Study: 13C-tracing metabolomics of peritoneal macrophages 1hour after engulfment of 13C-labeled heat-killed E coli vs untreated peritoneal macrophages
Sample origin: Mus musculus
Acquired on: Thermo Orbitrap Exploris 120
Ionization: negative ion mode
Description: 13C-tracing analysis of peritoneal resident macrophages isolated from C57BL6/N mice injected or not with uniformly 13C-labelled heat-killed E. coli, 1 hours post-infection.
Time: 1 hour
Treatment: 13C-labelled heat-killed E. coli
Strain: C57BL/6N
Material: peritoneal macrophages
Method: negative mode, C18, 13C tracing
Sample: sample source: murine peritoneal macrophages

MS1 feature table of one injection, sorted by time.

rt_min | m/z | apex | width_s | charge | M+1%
2.30 | 459.327 | 2.7e5 | 2 | - | -
2.30 | 724.613 | 2.6e5 | 12 | - | -
2.30 | 435.261 | 1.6e5 | 5 | - | -
2.30 | 91.058 | 8.7e5 | 1 | - | -
2.30 | 724.529 | 3.4e5 | 8 | - | -
2.30 | 699.516 | 2.3e5 | 4 | - | -
2.30 | 843.482 | 2.2e5 | 2 | - | -
2.30 | 703.599 | 1.8e5 | 13 | - | -
2.30 | 830.592 | 1.5e5 | 2 | - | -
2.30 | 143.108 | 1.4e5 | 5 | - | -
2.31 | 738.628 | 1.8e5 | 2 | - | -
2.31 | 673.563 | 1.7e5 | 1 | - | -
2.31 | 505.375 | 5.3e5 | 2 | 1 | 26
2.31 | 406.263 | 2.5e5 | 8 | - | -
2.31 | 800.526 | 2.0e5 | 1 | - | -
2.31 | 203.093 | 1.8e5 | 4 | - | -
2.31 | 427.343 | 1.7e5 | 6 | - | -
2.32 | 602.482 | 9.1e5 | 2 | 1 | 47
2.32 | 851.553 | 7.2e5 | 2 | 1 | 34
2.32 | 149.010 | 4.6e5 | 1 | - | -
2.32 | 423.074 | 4.3e5 | 1 | - | -
2.32 | 166.040 | 4.2e5 | 1 | - | -
2.32 | 167.038 | 4.2e5 | 1 | - | -
2.32 | 93.949 | 3.8e5 | 2 | - | -
2.32 | 79.957 | 2.6e5 | 6 | - | -
2.32 | 798.559 | 2.4e5 | 1 | - | -
2.32 | 425.071 | 2.2e5 | 1 | - | -
2.32 | 806.499 | 2.1e5 | 7 | - | -
2.32 | 194.049 | 1.9e5 | 6 | - | -
2.32 | 94.060 | 1.7e5 | 2 | - | -
2.32 | 91.281 | 6.7e5 | 1 | - | -
2.32 | 919.444 | 5.5e5 | 2 | 1 | 66
2.32 | 807.519 | 2.9e5 | 6 | - | -
2.32 | 66.010 | 2.1e5 | 13 | - | -
2.32 | 818.506 | 1.9e5 | 2 | - | -
2.32 | 907.534 | 8.0e5 | 2 | 1 | 65
2.32 | 204.881 | 3.9e5 | 1 | - | -
2.32 | 808.520 | 2.8e5 | 2 | - | -
2.32 | 737.495 | 1.7e5 | 2 | - | -
2.32 | 178.067 | 1.7e5 | 3 | - | -
2.32 | 243.160 | 1.3e5 | 3 | - | -
2.33 | 344.175 | 3.3e5 | 5 | - | -
2.33 | 547.422 | 2.5e5 | 4 | - | -
2.33 | 763.541 | 2.1e5 | 6 | - | -
2.33 | 445.336 | 1.9e5 | 3 | - | -
2.33 | 487.419 | 1.8e5 | 2 | - | -
2.33 | 297.148 | 1.7e5 | 4 | - | -
2.33 | 252.073 | 1.5e5 | 2 | - | -
2.33 | 455.267 | 1.5e5 | 2 | - | -
2.33 | 397.296 | 1.1e5 | 2 | - | -
2.33 | 279.164 | 1.9e5 | 4 | - | -
2.33 | 791.560 | 1.9e5 | 6 | - | -
2.34 | 342.178 | 5.1e5 | 15 | - | -
2.34 | 272.231 | 1.8e5 | 1 | - | -
2.34 | 201.113 | 1.7e5 | 4 | - | -
2.35 | 757.502 | 5.8e5 | 2 | 1 | 41
2.35 | 389.288 | 3.9e5 | 7 | - | -
2.35 | 385.296 | 1.8e5 | 5 | - | -
2.35 | 75.009 | 1.4e5 | 1 | - | -
2.35 | 723.516 | 4.0e5 | 3 | - | -
2.35 | 355.285 | 2.8e5 | 2 | - | -
2.35 | 451.291 | 2.2e5 | 8 | - | -
2.35 | 536.407 | 2.1e5 | 2 | - | -
2.35 | 118.016 | 1.9e5 | 7 | - | -
2.35 | 295.228 | 1.7e5 | 2 | - | -
2.35 | 345.155 | 1.3e5 | 2 | - | -
2.35 | 183.066 | 1.2e5 | 2 | - | -
2.36 | 88.391 | 6.5e5 | 3 | - | -
2.36 | 313.275 | 4.7e5 | 1 | - | -
2.36 | 551.363 | 2.5e5 | 5 | - | -
2.36 | 689.496 | 2.4e5 | 12 | - | -
2.36 | 695.465 | 2.2e5 | 3 | - | -
2.36 | 441.359 | 2.0e5 | 2 | - | -
2.36 | 399.252 | 1.5e5 | 2 | - | -
2.36 | 740.636 | 1.3e5 | 2 | - | -
2.36 | 97.066 | 6.0e5 | 13 | - | -
2.36 | 401.141 | 2.7e5 | 5 | - | -
2.36 | 328.184 | 2.2e5 | 6 | - | -
2.36 | 612.387 | 1.9e5 | 5 | - | -
2.36 | 569.329 | 1.6e5 | 5 | - | -
2.36 | 357.192 | 1.4e5 | 3 | - | -
2.37 | 367.285 | 3.8e5 | 2 | - | -
2.37 | 221.082 | 1.7e5 | 4 | - | -
2.37 | 88.614 | 4.1e5 | 1 | - | -
2.37 | 327.191 | 3.3e5 | 5 | - | -
2.37 | 895.443 | 3.0e5 | 2 | - | -
2.37 | 211.170 | 2.9e5 | 3 | - | -
2.37 | 198.881 | 2.9e5 | 1 | - | -
2.37 | 227.015 | 2.4e5 | 5 | - | -
2.37 | 702.515 | 2.1e5 | 8 | - | -
2.37 | 168.989 | 2.0e5 | 20 | - | -
2.37 | 736.528 | 1.9e5 | 4 | - | -
2.37 | 95.280 | 9.0e5 | 1 | - | -
2.37 | 876.583 | 5.2e5 | 1 | - | -
2.37 | 95.392 | 4.3e5 | 1 | - | -
2.37 | 877.569 | 4.1e5 | 1 | - | -
2.37 | 721.481 | 3.6e5 | 4 | 1 | 51
2.37 | 774.562 | 3.4e5 | 1 | - | -
2.37 | 79.957 | 3.3e5 | 8 | - | -
2.37 | 332.174 | 3.0e5 | 17 | - | -
